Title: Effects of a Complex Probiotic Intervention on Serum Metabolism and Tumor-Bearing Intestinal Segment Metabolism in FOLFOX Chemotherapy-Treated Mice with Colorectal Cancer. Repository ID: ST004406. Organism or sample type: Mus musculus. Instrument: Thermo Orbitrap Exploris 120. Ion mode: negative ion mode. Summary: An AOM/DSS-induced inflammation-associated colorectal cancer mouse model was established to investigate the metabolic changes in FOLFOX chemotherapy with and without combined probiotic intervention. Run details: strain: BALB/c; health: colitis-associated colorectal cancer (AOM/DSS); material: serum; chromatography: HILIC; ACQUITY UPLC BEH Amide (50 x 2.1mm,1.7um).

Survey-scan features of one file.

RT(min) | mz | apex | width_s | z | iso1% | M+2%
1.90 | 777.572 | 1.6e6 | 3 | 1 | 48 | -
1.90 | 604.321 | 1.6e6 | 4 | - | - | -
1.90 | 1145.678 | 1.1e6 | 4 | 1 | 59 | -
1.90 | 1055.662 | 9.6e5 | 2 | 1 | 54 | -
1.90 | 684.346 | 9.5e5 | 2 | - | - | -
1.90 | 1103.655 | 9.2e5 | 3 | - | - | -
1.90 | 552.306 | 8.1e5 | 3 | - | - | -
1.90 | 103.035 | 7.3e5 | 15 | - | - | -
1.90 | 1023.637 | 5.0e5 | 4 | - | - | -
1.90 | 893.550 | 4.8e5 | 3 | - | - | -
1.90 | 522.354 | 3.4e5 | 3 | - | - | -
1.90 | 304.235 | 1.9e5 | 10 | - | - | -
1.90 | 520.245 | 1.9e5 | 13 | - | - | -
1.91 | 103.040 | 1.9e6 | 7 | - | - | -
1.91 | 867.537 | 1.8e6 | 3 | - | - | -
1.91 | 664.377 | 1.6e6 | 3 | - | - | -
1.91 | 98.024 | 1.3e6 | 16 | - | - | -
1.91 | 437.265 | 9.8e5 | 2 | - | - | -
1.91 | 610.370 | 6.1e5 | 3 | - | - | -
1.91 | 594.375 | 6.0e5 | 4 | - | - | -
1.91 | 612.386 | 5.9e5 | 2 | - | - | -
1.91 | 496.245 | 4.8e5 | 13 | - | - | -
1.91 | 88.004 | 4.5e5 | 6 | - | - | -
1.91 | 999.635 | 3.6e5 | 4 | - | - | -
1.91 | 294.178 | 3.5e5 | 5 | - | - | -
1.91 | 309.206 | 3.1e5 | 6 | - | - | -
1.91 | 186.087 | 3.0e5 | 9 | - | - | -
1.92 | 101.172 | 1.1e6 | 3 | - | - | -
1.92 | 1123.688 | 9.2e5 | 5 | - | - | -
1.92 | 565.360 | 8.3e5 | 4 | - | - | -
1.93 | 221.640 | 1.3e6 | 3 | - | - | -
1.93 | 967.548 | 9.5e5 | 3 | - | - | -
1.94 | 1091.722 | 5.7e5 | 5 | - | - | -
1.94 | 219.174 | 3.5e5 | 71 | - | - | -
1.95 | 452.276 | 1.8e6 | 3 | - | - | -
1.95 | 96.837 | 1.5e6 | 3 | - | - | -
1.95 | 506.323 | 1.4e6 | 5 | 1 | 49 | -
1.95 | 544.315 | 9.2e5 | 3 | - | - | -
1.95 | 600.327 | 7.4e5 | 5 | - | - | -
1.95 | 275.021 | 6.8e5 | 4 | - | - | -
1.97 | 782.493 | 1.9e6 | 3 | - | - | -
1.97 | 566.345 | 1.2e6 | 3 | - | - | -
1.97 | 806.493 | 1.0e6 | 5 | - | - | -
1.97 | 660.347 | 7.4e5 | 3 | - | - | -
1.97 | 73.029 | 7.2e5 | 20 | - | - | -
1.97 | 211.108 | 5.3e5 | 20 | - | - | -
1.97 | 249.087 | 5.3e5 | 4 | - | - | -
1.97 | 122.975 | 3.3e5 | 5 | - | - | -
1.98 | 564.329 | 1.1e6 | 3 | - | - | -
1.98 | 119.297 | 1.0e6 | 3 | - | - | -
1.98 | 298.068 | 3.9e5 | 5 | - | - | -
1.98 | 248.091 | 3.8e5 | 4 | - | - | -
1.98 | 217.061 | 3.2e5 | 4 | - | - | -
1.99 | 537.329 | 1.4e6 | 4 | - | - | -
1.99 | 576.329 | 1.4e6 | 5 | 1 | 50 | -
1.99 | 116.631 | 1.2e6 | 3 | - | - | -
1.99 | 95.950 | 1.1e6 | 3 | - | - | -
1.99 | 409.234 | 9.4e5 | 4 | - | - | -
1.99 | 284.266 | 7.9e5 | 85 | - | - | -
1.99 | 138.587 | 6.4e5 | 3 | - | - | -
1.99 | 116.742 | 6.3e5 | 3 | - | - | -
1.99 | 494.322 | 6.3e5 | 4 | - | - | -
1.99 | 845.514 | 5.8e5 | 3 | - | - | -
1.99 | 676.322 | 4.7e5 | 4 | - | - | -
1.99 | 433.234 | 4.6e5 | 3 | - | - | -
1.99 | 760.510 | 3.8e5 | 3 | - | - | -
1.99 | 177.040 | 1.8e5 | 5 | - | - | -
2.00 | 568.394 | 1.5e6 | 3 | 1 | 19 | -
2.00 | 904.563 | 8.0e5 | 3 | - | - | -
2.00 | 1047.658 | 6.6e5 | 3 | 1 | 81 | -
2.00 | 201.024 | 5.4e5 | 6 | - | - | -
2.00 | 158.081 | 4.7e5 | 3 | - | - | -
2.00 | 1000.639 | 3.8e5 | 3 | - | - | -
2.00 | 113.024 | 2.1e5 | 3 | - | - | -
2.01 | 831.499 | 1.5e6 | 4 | 1 | 58 | -
2.01 | 652.320 | 1.5e6 | 4 | - | - | -
2.01 | 1052.642 | 1.3e6 | 4 | 1 | 76 | -
2.01 | 119.034 | 1.1e6 | 5 | - | - | -
2.01 | 117.055 | 8.7e5 | 3 | - | - | -
2.01 | 821.513 | 8.6e5 | 3 | - | - | -
2.01 | 612.301 | 3.8e5 | 3 | - | - | -
2.01 | 712.335 | 3.6e5 | 4 | - | - | -
2.01 | 135.894 | 2.4e5 | 4 | - | - | -
2.02 | 494.359 | 1.9e6 | 3 | 1 | 30 | -
2.02 | 901.540 | 1.2e6 | 4 | 1 | 52 | -
2.02 | 498.260 | 5.3e5 | 3 | - | - | -
2.02 | 151.060 | 5.2e5 | 3 | - | - | -
2.02 | 528.284 | 5.1e5 | 3 | - | - | -
2.02 | 186.113 | 4.1e5 | 3 | - | - | -
2.02 | 109.040 | 4.0e5 | 5 | - | - | -
2.02 | 155.001 | 3.5e5 | 3 | - | - | -
2.02 | 106.040 | 3.0e5 | 4 | - | - | -
2.02 | 761.578 | 2.7e5 | 3 | - | - | -
2.02 | 257.238 | 1.3e5 | 67 | - | - | -
2.03 | 526.312 | 1.6e6 | 3 | 1 | 35 | -
2.03 | 466.292 | 1.5e6 | 3 | - | - | -
2.03 | 809.514 | 1.4e6 | 3 | - | - | -
2.03 | 570.339 | 9.2e5 | 3 | - | - | -
2.03 | 582.340 | 6.6e5 | 3 | - | - | -
2.03 | 812.534 | 3.7e5 | 5 | - | - | -
2.03 | 1079.685 | 3.3e5 | 3 | - | - | -
2.03 | 596.391 | 3.3e5 | 3 | - | - | -
2.03 | 538.350 | 2.9e5 | 3 | - | - | -
2.03 | 588.258 | 2.7e5 | 3 | - | - | -
2.04 | 929.559 | 1.7e6 | 3 | - | - | -
2.04 | 953.558 | 1.3e6 | 3 | - | - | -
2.04 | 947.604 | 1.3e6 | 3 | 1 | 46 | -
2.04 | 516.320 | 1.1e6 | 3 | 1 | 38 | 41
2.04 | 561.253 | 1.1e6 | 3 | - | - | -
2.04 | 543.339 | 1.0e6 | 3 | 1 | 25 | -
2.04 | 534.235 | 8.6e5 | 3 | - | - | -
2.04 | 92.033 | 7.6e5 | 3 | - | - | -
2.04 | 577.228 | 6.2e5 | 3 | - | - | -
2.04 | 617.271 | 5.2e5 | 3 | - | - | -
2.04 | 550.209 | 5.1e5 | 3 | - | - | -
2.04 | 786.525 | 4.7e5 | 7 | 1 | 43 | -
2.04 | 267.071 | 4.7e5 | 4 | - | - | -
2.04 | 275.057 | 2.7e5 | 9 | - | - | -
2.04 | 231.991 | 2.6e5 | 5 | - | - | -
2.05 | 474.260 | 9.4e5 | 3 | - | - | -
2.05 | 537.254 | 8.3e5 | 3 | - | - | -
2.05 | 564.290 | 6.1e5 | 3 | 1 | 29 | -
2.05 | 510.235 | 4.8e5 | 3 | - | - | -
2.05 | 905.561 | 4.6e5 | 4 | - | - | -
2.05 | 580.263 | 3.9e5 | 3 | - | - | -
2.05 | 526.209 | 3.8e5 | 3 | - | - | -
2.05 | 174.001 | 3.3e5 | 7 | - | - | -
2.05 | 632.353 | 3.3e5 | 5 | - | - | -
2.05 | 183.015 | 2.0e5 | 3 | - | - | -
2.05 | 389.289 | 1.8e5 | 14 | - | - | -
2.05 | 148.979 | 1.6e5 | 6 | - | - | -
2.06 | 610.369 | 7.5e5 | 5 | 1 | 44 | -
2.06 | 114.024 | 4.2e5 | 4 | - | - | -
2.06 | 464.313 | 4.2e5 | 3 | - | - | -
2.06 | 146.982 | 3.6e5 | 7 | - | - | -
2.06 | 788.540 | 3.3e5 | 5 | - | - | -
2.06 | 288.985 | 3.2e5 | 6 | - | - | -
2.06 | 162.956 | 2.6e5 | 5 | - | - | -
2.06 | 162.939 | 2.0e5 | 29 | - | - | -
2.06 | 140.010 | 1.7e5 | 4 | - | - | -
2.08 | 179.055 | 1.1e6 | 3 | - | - | -
2.08 | 291.056 | 8.6e5 | 5 | - | - | -
2.08 | 199.804 | 8.1e5 | 4 | - | - | -
2.08 | 119.946 | 3.3e5 | 16 | - | - | -
2.08 | 292.058 | 3.0e5 | 3 | - | - | -
2.08 | 791.589 | 2.4e5 | 5 | - | - | -
2.08 | 846.582 | 2.0e5 | 5 | 1 | 85 | -
2.08 | 172.018 | 1.9e5 | 5 | - | - | -
2.08 | 396.075 | 1.9e5 | 3 | - | - | -
2.08 | 201.801 | 1.8e5 | 4 | - | - | -
2.08 | 326.004 | 1.8e5 | 4 | - | - | -
2.08 | 279.997 | 1.5e5 | 5 | - | - | -
2.08 | 192.997 | 1.5e5 | 5 | - | - | -
2.08 | 189.054 | 1.5e5 | 4 | - | - | -
2.08 | 257.818 | 1.4e5 | 5 | - | - | -
2.08 | 642.089 | 9.6e4 | 12 | - | - | -
2.09 | 115.020 | 1.3e6 | 5 | - | - | -
2.09 | 71.013 | 1.1e6 | 5 | - | - | -
2.09 | 195.810 | 9.4e5 | 5 | - | - | -
2.09 | 190.051 | 6.8e5 | 5 | - | - | -
2.09 | 672.349 | 6.4e5 | 3 | - | - | -
2.09 | 277.023 | 6.0e5 | 8 | - | - | -
2.09 | 270.974 | 5.9e5 | 7 | - | - | -
2.09 | 542.344 | 3.6e5 | 3 | - | - | -
2.09 | 252.979 | 3.3e5 | 5 | - | - | -
2.09 | 448.179 | 2.9e5 | 3 | - | - | -
2.09 | 263.058 | 2.5e5 | 4 | - | - | -
2.09 | 419.046 | 2.4e5 | 4 | - | - | -
2.09 | 189.975 | 1.9e5 | 6 | - | - | -
2.09 | 925.747 | 1.8e5 | 3 | - | - | -
2.09 | 903.550 | 1.8e5 | 6 | - | - | -
2.09 | 162.981 | 1.5e5 | 7 | - | - | -
2.10 | 438.297 | 1.5e6 | 3 | - | - | -
2.10 | 197.807 | 1.4e6 | 5 | - | - | -
2.10 | 144.066 | 7.9e5 | 3 | - | - | -
2.10 | 642.339 | 2.3e5 | 3 | - | - | -
2.10 | 297.205 | 2.0e5 | 7 | - | - | -
2.10 | 377.195 | 1.7e5 | 3 | - | - | -
2.10 | 269.978 | 1.2e5 | 4 | - | - | -
2.11 | 89.029 | 1.5e6 | 5 | - | - | -
2.11 | 648.349 | 1.3e6 | 3 | 1 | 30 | 16
2.11 | 330.202 | 9.3e5 | 3 | - | - | -
2.11 | 447.092 | 4.2e5 | 2 | - | - | -
2.11 | 295.190 | 3.1e5 | 4 | - | - | -
2.12 | 417.117 | 1.5e6 | 3 | 1 | 26 | -
2.12 | 618.339 | 1.3e6 | 3 | 1 | 34 | 19
2.12 | 877.541 | 5.5e5 | 2 | 1 | 46 | -
2.12 | 621.315 | 2.4e5 | 3 | - | - | -
2.12 | 683.098 | 1.8e5 | 8 | 1 | 34 | -
2.12 | 186.053 | 1.2e5 | 4 | - | - | -
2.12 | 243.898 | 1.1e5 | 15 | - | - | -
2.12 | 323.185 | 8.3e4 | 4 | - | - | -
2.13 | 295.129 | 1.7e6 | 3 | - | - | -
2.13 | 540.271 | 5.6e5 | 3 | 1 | 24 | -
2.13 | 273.170 | 3.9e5 | 5 | - | - | -
2.13 | 285.206 | 2.7e5 | 4 | - | - | -
2.13 | 261.045 | 1.1e5 | 5 | - | - | -
2.13 | 88.040 | 1.1e5 | 14 | - | - | -
2.13 | 129.055 | 9.9e4 | 8 | - | - | -
2.13 | 254.220 | 9.2e4 | 61 | - | - | -
